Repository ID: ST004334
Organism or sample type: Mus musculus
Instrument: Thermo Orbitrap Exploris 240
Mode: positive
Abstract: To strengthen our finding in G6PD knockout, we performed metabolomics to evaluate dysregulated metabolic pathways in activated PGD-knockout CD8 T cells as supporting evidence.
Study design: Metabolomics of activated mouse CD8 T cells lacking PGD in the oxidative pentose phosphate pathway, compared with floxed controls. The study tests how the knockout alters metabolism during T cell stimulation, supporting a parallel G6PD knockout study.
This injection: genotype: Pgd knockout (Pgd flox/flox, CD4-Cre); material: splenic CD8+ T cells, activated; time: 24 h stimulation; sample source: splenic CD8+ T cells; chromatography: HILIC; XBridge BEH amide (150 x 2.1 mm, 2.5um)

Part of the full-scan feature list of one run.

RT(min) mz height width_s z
12.49 297.022 4.8e4 27 -
12.51 182.092 2.9e5 14 1
12.51 121.069 7.4e4 19 -
12.51 290.123 7.0e4 23 -
12.51 304.038 4.9e4 11 -
12.51 420.332 4.3e4 66 -
12.51 133.062 3.6e4 20 -
12.54 287.110 1.1e5 11 -
12.54 120.065 1.0e5 18 -
12.54 198.087 4.4e4 12 -
12.54 309.092 4.1e4 9 -
12.56 142.047 1.2e5 15 -
12.56 264.059 5.9e4 9 -
12.58 206.139 1.3e5 15 1
12.58 244.094 1.2e5 13 -
12.58 235.014 7.1e4 18 -
12.58 382.069 4.8e4 34 -
12.58 198.037 4.7e4 11 -
12.61 164.029 2.9e5 32 -
12.61 263.124 1.8e5 12 1
12.61 237.911 7.3e4 73 -
12.61 273.106 6.1e4 15 -
12.61 241.001 4.7e4 23 -
12.61 186.058 4.6e4 83 -
12.61 677.243 4.0e4 13 2
12.63 154.047 3.7e5 17 1
12.63 196.097 3.1e5 11 1
12.63 285.106 1.4e5 19 1
12.63 170.021 1.1e5 27 -
12.63 236.006 9.0e4 30 -
12.63 192.102 5.8e4 13 -
12.63 219.899 5.5e4 37 -
12.63 240.144 3.5e4 13 -
12.65 170.118 5.2e5 16 1
12.65 272.113 6.5e4 73 -
12.67 132.082 7.1e5 9 1
12.67 175.108 6.9e5 9 -
12.67 132.089 1.6e5 9 -
12.67 253.000 4.2e4 20 -
12.67 192.138 3.4e4 66 -
